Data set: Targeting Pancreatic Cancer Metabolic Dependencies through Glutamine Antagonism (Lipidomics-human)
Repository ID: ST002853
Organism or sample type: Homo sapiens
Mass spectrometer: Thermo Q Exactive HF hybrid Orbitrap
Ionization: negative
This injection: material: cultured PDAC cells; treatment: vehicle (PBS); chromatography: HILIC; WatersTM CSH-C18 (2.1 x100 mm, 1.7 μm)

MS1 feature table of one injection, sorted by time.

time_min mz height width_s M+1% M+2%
10.22 233.923 3.3e4 12 - -
10.22 170.752 2.8e4 14 - -
10.22 261.055 2.8e4 9 - -
10.22 134.046 2.8e4 16 - -
10.22 77.790 2.7e4 20 - -
10.22 376.065 2.7e4 11 - -
10.22 172.747 2.6e4 29 - -
10.22 212.883 2.6e4 9 - -
10.22 268.800 2.4e4 7 - -
10.22 77.711 2.4e4 24 - -
10.22 186.858 2.3e4 12 - -
10.22 166.834 2.2e4 11 - -
10.22 121.509 2.0e4 32 - -
10.24 198.953 1.1e5 9 - -
10.24 172.957 9.9e4 10 - -
10.24 77.745 9.5e4 11 - -
10.24 110.925 8.2e4 10 - -
10.24 485.979 8.0e4 6 - -
10.24 77.734 7.8e4 15 - -
10.24 257.924 7.5e4 9 - -
10.24 311.911 7.3e4 9 - -
10.24 241.059 6.4e4 11 - -
10.24 121.451 5.7e4 11 - -
10.24 262.783 5.3e4 10 - -
10.24 96.921 5.2e4 17 - -
10.24 162.841 5.0e4 11 - -
10.24 132.857 5.0e4 7 - -
10.24 264.780 4.3e4 10 - -
10.24 121.528 4.0e4 11 - -
10.24 260.786 3.7e4 10 - -
10.24 121.505 3.7e4 10 - -
10.24 287.910 3.4e4 9 - -
10.24 77.723 3.1e4 12 - -
10.24 77.774 3.0e4 18 - -
10.24 96.952 2.8e4 14 - -
10.24 202.827 2.6e4 7 - -
10.24 121.507 2.5e4 23 - -
10.24 77.751 2.4e4 11 - -
10.24 282.251 2.0e4 21 - -
10.24 252.940 1.9e4 6 - -
10.24 268.900 1.9e4 9 - -
10.27 77.768 1.1e5 10 - -
10.27 132.899 9.8e4 27 - -
10.27 378.096 8.9e4 18 - -
10.27 77.746 7.2e4 14 - -
10.27 77.779 6.2e4 7 - -
10.27 112.922 5.8e4 10 - -
10.27 285.044 5.5e4 7 - -
10.27 159.844 4.9e4 9 - -
10.27 220.178 2.9e4 14 - -
10.27 99.924 2.9e4 18 - -
10.27 196.064 2.7e4 12 - -
10.27 77.759 2.5e4 15 - -
10.27 234.920 2.3e4 7 - -
10.27 77.762 2.2e4 20 - -
10.27 93.475 1.9e4 15 - -
10.27 129.054 1.9e4 19 - -
10.29 162.838 7.0e4 12 - -
10.29 156.911 6.6e4 4 - -
10.29 246.056 6.3e4 19 - -
10.29 77.733 6.2e4 18 - -
10.29 194.905 5.7e4 12 - -
10.29 121.539 5.6e4 14 - -
10.29 184.926 5.3e4 15 - -
10.29 68.994 4.8e4 15 - -
10.29 159.844 4.8e4 14 - -
10.29 92.958 4.7e4 18 - -
10.29 170.304 4.3e4 23 - -
10.29 177.824 4.2e4 19 - -
10.29 173.369 3.7e4 16 - -
10.29 152.870 3.5e4 17 - -
10.29 121.469 3.4e4 8 - -
10.29 87.007 3.1e4 15 - -
10.29 98.023 2.9e4 20 - -
10.29 169.356 2.8e4 19 - -
10.29 117.018 2.2e4 15 - -
10.29 220.184 2.2e4 19 - -
10.31 77.744 1.2e5 10 - -
10.31 281.247 1.0e5 26 - -
10.31 128.034 8.4e4 18 - -
10.31 121.449 7.9e4 7 - -
10.31 162.837 7.1e4 20 - -
10.31 77.722 4.7e4 7 - -
10.31 77.773 3.9e4 10 - -
10.31 110.933 3.8e4 10 - -
10.31 94.991 3.7e4 38 - -
10.31 71.013 3.7e4 14 - -
10.31 121.504 3.3e4 11 - -
10.31 138.889 3.0e4 23 - -
10.31 154.863 2.8e4 7 - -
10.31 126.029 2.3e4 15 - -
10.31 136.919 2.2e4 22 - -
10.31 150.886 2.2e4 9 - -
10.31 77.789 2.0e4 26 - -
10.31 121.561 1.9e4 16 - -
10.31 140.911 1.9e4 11 - -
10.33 77.767 1.1e5 11 - -
10.33 121.494 1.1e5 16 - -
10.33 485.972 8.1e4 20 - -
10.33 77.779 7.6e4 11 - -
